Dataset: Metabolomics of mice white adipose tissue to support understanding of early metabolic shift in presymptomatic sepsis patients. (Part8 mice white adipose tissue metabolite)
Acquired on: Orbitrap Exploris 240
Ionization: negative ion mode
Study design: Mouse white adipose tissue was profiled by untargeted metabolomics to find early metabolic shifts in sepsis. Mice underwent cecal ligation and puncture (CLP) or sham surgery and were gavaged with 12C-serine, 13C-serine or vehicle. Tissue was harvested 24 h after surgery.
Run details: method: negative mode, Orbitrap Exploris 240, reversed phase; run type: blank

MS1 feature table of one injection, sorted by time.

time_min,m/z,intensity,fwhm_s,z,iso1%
8.10,241.914,4.3e4,3,-,-
8.10,121.923,4.2e4,45,-,-
8.10,285.853,3.9e4,7,-,-
8.10,130.984,2.9e4,34,-,-
8.11,227.165,1.2e5,3,-,-
8.11,792.690,1.1e5,74,1,41
8.11,394.085,8.2e4,3,-,-
8.11,404.114,6.6e4,3,-,-
8.11,624.707,4.8e4,51,-,-
8.11,263.866,4.4e4,22,-,-
8.11,305.860,4.1e4,59,-,-
8.11,778.712,3.5e4,32,-,-
8.11,324.908,3.3e4,7,-,-
8.11,384.874,3.0e4,9,-,-
8.11,166.994,2.8e4,7,-,-
8.13,548.798,6.0e4,66,-,-
8.13,511.827,4.7e4,22,-,-
8.13,302.874,3.2e4,14,-,-
8.15,474.781,4.4e4,48,-,-
8.15,163.978,4.3e4,43,-,-
8.15,766.695,3.6e4,12,-,-
8.15,132.923,3.5e4,15,-,-
8.15,275.879,3.0e4,16,-,-
8.16,589.762,7.2e4,22,-,-
8.16,209.919,4.7e4,7,-,-
8.16,305.910,3.6e4,8,-,-
8.16,355.849,3.2e4,15,-,-
8.16,350.838,3.1e4,6,-,-
8.16,463.889,3.1e4,6,-,-
8.16,608.736,3.1e4,39,-,-
8.16,328.891,2.6e4,7,-,-
8.16,606.787,2.6e4,4,-,-
8.17,523.774,5.2e4,14,-,-
8.17,266.896,4.4e4,40,-,-
8.17,221.843,3.7e4,14,-,-
8.17,591.762,3.3e4,6,-,-
8.17,187.873,3.1e4,22,-,-
8.17,320.834,2.6e4,17,-,-
8.17,290.890,2.6e4,6,-,-
8.18,342.854,4.6e4,70,-,-
8.18,187.098,3.6e4,8,-,-
8.18,616.769,3.5e4,11,-,-
8.19,353.849,8.0e4,24,-,-
8.19,295.137,4.8e4,10,-,-
8.19,496.790,4.1e4,44,-,-
8.19,477.779,3.5e4,7,-,-
8.19,319.890,3.2e4,7,-,-
8.19,179.903,3.1e4,5,-,-
8.20,175.962,3.9e4,15,-,-
8.20,114.949,3.2e4,11,-,-
8.20,488.808,3.1e4,27,-,-
8.20,146.884,2.9e4,4,-,-
8.21,173.909,7.8e4,28,-,-
8.21,393.894,5.2e4,30,-,-
8.21,357.922,3.6e4,30,-,-
8.21,117.000,3.6e4,24,-,-
8.21,348.839,3.6e4,39,-,-
8.21,246.908,3.4e4,12,-,-
8.21,673.743,3.3e4,17,-,-
8.21,89.941,3.2e4,7,-,-
8.21,414.851,3.1e4,8,-,-
8.21,94.917,3.0e4,5,-,-
8.21,426.104,2.9e4,8,-,-
8.21,261.881,2.6e4,6,-,-
8.21,274.960,2.5e4,9,-,-
8.22,102.934,8.2e4,5,-,-
8.22,174.908,8.0e4,60,-,-
8.22,180.906,8.0e4,39,-,-
8.22,184.890,3.4e4,24,-,-
8.22,437.222,3.1e4,8,-,-
8.23,620.764,1.2e5,82,-,-
8.23,195.874,1.0e5,49,-,-
8.23,656.715,6.8e4,65,-,-
8.23,310.857,6.6e4,22,-,-
8.23,534.781,5.8e4,84,-,-
8.23,526.851,4.9e4,51,-,-
8.23,212.921,4.9e4,36,-,-
8.23,100.953,4.0e4,21,-,-
8.23,188.888,3.8e4,35,-,-
8.23,185.875,3.3e4,15,-,-
8.23,152.978,2.9e4,9,-,-
8.23,392.894,2.8e4,8,-,-
8.23,306.859,2.7e4,5,-,-
8.25,440.886,6.9e4,62,-,-
8.25,505.801,4.8e4,55,-,-
8.25,452.923,3.9e4,13,-,-
8.25,223.951,3.7e4,10,-,-
8.26,136.902,7.5e4,57,-,-
8.26,766.694,3.9e4,34,-,-
8.26,156.895,3.1e4,11,-,-
8.27,293.885,1.2e5,47,-,-
8.27,114.918,1.1e5,48,-,-
8.27,222.950,7.7e4,30,-,-
8.27,121.905,4.9e4,34,-,-
8.27,147.947,4.5e4,9,-,-
8.27,227.901,4.0e4,52,-,-
8.27,174.951,3.6e4,39,-,-
8.27,418.846,3.3e4,10,-,-
8.27,165.894,3.2e4,7,-,-
8.27,173.876,2.8e4,3,-,-
